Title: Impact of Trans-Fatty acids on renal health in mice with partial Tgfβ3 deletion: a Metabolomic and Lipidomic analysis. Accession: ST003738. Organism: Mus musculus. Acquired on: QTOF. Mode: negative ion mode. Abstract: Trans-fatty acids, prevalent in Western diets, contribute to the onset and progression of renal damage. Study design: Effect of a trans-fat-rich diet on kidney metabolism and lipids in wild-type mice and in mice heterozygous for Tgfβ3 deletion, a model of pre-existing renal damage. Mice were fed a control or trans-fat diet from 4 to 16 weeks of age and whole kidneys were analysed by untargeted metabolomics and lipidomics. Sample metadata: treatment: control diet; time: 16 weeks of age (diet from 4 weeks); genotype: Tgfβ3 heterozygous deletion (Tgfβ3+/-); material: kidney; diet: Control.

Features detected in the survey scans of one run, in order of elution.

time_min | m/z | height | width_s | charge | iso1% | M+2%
23.93 | 147.011 | 9.7e2 | 41 | - | - | -
24.00 | 118.980 | 1.4e3 | 92 | - | - | -
24.00 | 204.956 | 1.4e3 | 11 | - | - | -
24.00 | 322.893 | 1.1e3 | 13 | - | - | -
24.00 | 643.849 | 9.6e2 | 45 | - | - | -
24.00 | 95.953 | 9.2e2 | 19 | - | - | -
24.00 | 246.936 | 9.0e2 | 20 | - | - | -
24.02 | 182.898 | 1.1e3 | 75 | - | - | -
24.02 | 143.937 | 1.0e3 | 78 | - | - | -
24.03 | 138.907 | 9.5e2 | 62 | - | - | -
24.03 | 219.950 | 9.0e2 | 15 | - | - | -
24.05 | 136.922 | 9.3e2 | 8 | - | - | -
24.08 | 319.890 | 2.4e3 | 211 | - | - | -
24.08 | 180.900 | 1.7e3 | 8 | - | - | -
24.08 | 180.914 | 1.2e3 | 8 | - | - | -
24.08 | 424.982 | 9.6e2 | 16 | - | - | -
24.08 | 188.943 | 8.5e2 | 8 | - | - | -
24.12 | 86.954 | 1.5e3 | 660 | - | - | -
24.13 | 160.989 | 3.0e3 | 6 | - | - | -
24.13 | 207.920 | 8.6e2 | 12 | - | - | -
24.15 | 610.973 | 9.0e2 | 14 | - | - | -
24.15 | 174.997 | 8.5e2 | 24 | - | - | -
24.17 | 160.976 | 2.5e3 | 9 | - | - | -
24.17 | 248.905 | 1.1e3 | 28 | - | - | -
24.17 | 1024.943 | 8.7e2 | 10 | - | - | -
24.18 | 306.917 | 1.2e3 | 32 | - | - | -
24.22 | 116.986 | 1.8e3 | 130 | - | - | -
24.22 | 462.969 | 1.2e3 | 64 | - | - | -
24.22 | 231.931 | 1.1e3 | 132 | - | - | -
24.22 | 272.959 | 9.3e2 | 100 | - | - | -
24.22 | 157.931 | 9.0e2 | 9 | - | - | -
24.23 | 264.999 | 8.5e2 | 18 | - | - | -
24.25 | 229.916 | 9.4e2 | 7 | - | - | -
24.27 | 333.937 | 9.4e2 | 18 | - | - | -
24.28 | 137.901 | 9.3e2 | 9 | - | - | -
24.30 | 160.984 | 2.5e3 | 8 | - | - | -
24.30 | 240.062 | 8.7e2 | 73 | - | - | -
24.32 | 796.796 | 8.8e2 | 46 | - | - | -
24.33 | 204.956 | 1.4e3 | 9 | - | - | -
24.33 | 147.940 | 8.8e2 | 129 | - | - | -
24.35 | 291.884 | 8.7e2 | 46 | - | - | -
24.37 | 148.954 | 1.4e3 | 285 | - | - | -
24.37 | 227.967 | 9.3e2 | 10 | - | - | -
24.40 | 89.025 | 9.5e2 | 41 | - | - | -
24.42 | 178.977 | 9.0e2 | 25 | - | - | -
24.42 | 248.905 | 8.8e2 | 11 | - | - | -
24.43 | 1024.941 | 9.8e2 | 23 | - | - | -
24.45 | 322.889 | 1.2e3 | 14 | - | - | -
24.50 | 186.934 | 2.4e3 | 713 | - | - | -
24.50 | 222.949 | 9.8e2 | 45 | - | - | -
24.52 | 304.983 | 9.3e2 | 58 | - | - | -
24.53 | 180.914 | 1.5e3 | 7 | - | - | -
24.53 | 99.945 | 1.2e3 | 5 | - | - | -
24.53 | 143.937 | 1.0e3 | 24 | - | - | -
24.53 | 188.933 | 9.9e2 | 16 | - | - | -
24.53 | 225.898 | 9.5e2 | 58 | - | - | -
24.55 | 1144.925 | 2.6e3 | 272 | - | - | -
24.55 | 626.969 | 8.8e2 | 24 | - | - | -
24.55 | 246.937 | 8.7e2 | 17 | - | - | -
24.57 | 322.890 | 1.4e3 | 13 | - | - | -
24.57 | 174.997 | 1.0e3 | 13 | - | - | -
24.57 | 294.181 | 9.8e2 | 5 | - | - | -
24.57 | 178.993 | 9.3e2 | 18 | - | - | -
24.57 | 1112.918 | 8.8e2 | 11 | - | - | -
24.58 | 354.980 | 9.8e2 | 29 | - | - | -
24.60 | 324.884 | 1.1e3 | 25 | - | - | -
24.62 | 206.942 | 1.2e3 | 436 | - | - | -
24.62 | 324.887 | 1.1e3 | 36 | - | - | -
24.62 | 199.899 | 9.4e2 | 22 | - | - | -
24.62 | 179.903 | 9.3e2 | 49 | - | - | -
24.62 | 260.914 | 8.8e2 | 17 | - | - | -
24.62 | 191.931 | 8.6e2 | 5 | - | - | -
24.63 | 257.919 | 1.7e3 | 316 | - | - | -
24.63 | 290.936 | 1.0e3 | 75 | - | - | -
24.63 | 806.972 | 9.9e2 | 24 | - | - | -
24.65 | 165.979 | 1.1e3 | 99 | - | - | -
24.65 | 170.871 | 9.7e2 | 24 | - | - | -
24.65 | 792.857 | 9.6e2 | 104 | - | - | -
24.65 | 461.881 | 8.5e2 | 15 | - | - | -
24.67 | 950.945 | 1.9e3 | 739 | - | - | -
24.67 | 254.930 | 1.1e3 | 18 | - | - | -
24.67 | 139.007 | 9.2e2 | 8 | - | - | -
24.70 | 299.934 | 8.9e2 | 13 | - | - | -
24.72 | 180.909 | 1.6e3 | 9 | - | - | -
24.72 | 756.955 | 9.2e2 | 22 | - | - | -
24.73 | 114.949 | 1.2e3 | 93 | - | - | -
24.73 | 188.933 | 8.9e2 | 8 | - | - | -
24.75 | 174.996 | 9.3e2 | 7 | - | - | -
24.78 | 138.907 | 1.0e3 | 43 | - | - | -
24.80 | 327.184 | 8.9e2 | 83 | - | - | -
24.82 | 146.961 | 2.1e3 | 8 | - | - | -
24.82 | 203.941 | 1.2e3 | 71 | - | - | -
24.82 | 263.870 | 9.5e2 | 54 | - | - | -
24.83 | 439.889 | 1.2e3 | 649 | - | - | -
24.83 | 354.979 | 9.9e2 | 26 | - | - | -
24.83 | 411.881 | 8.8e2 | 67 | - | - | -
24.85 | 974.936 | 1.2e3 | 667 | - | - | -
24.85 | 227.967 | 9.6e2 | 72 | - | - | -
24.85 | 371.901 | 9.6e2 | 111 | - | - | -
24.85 | 178.992 | 8.9e2 | 16 | - | - | -
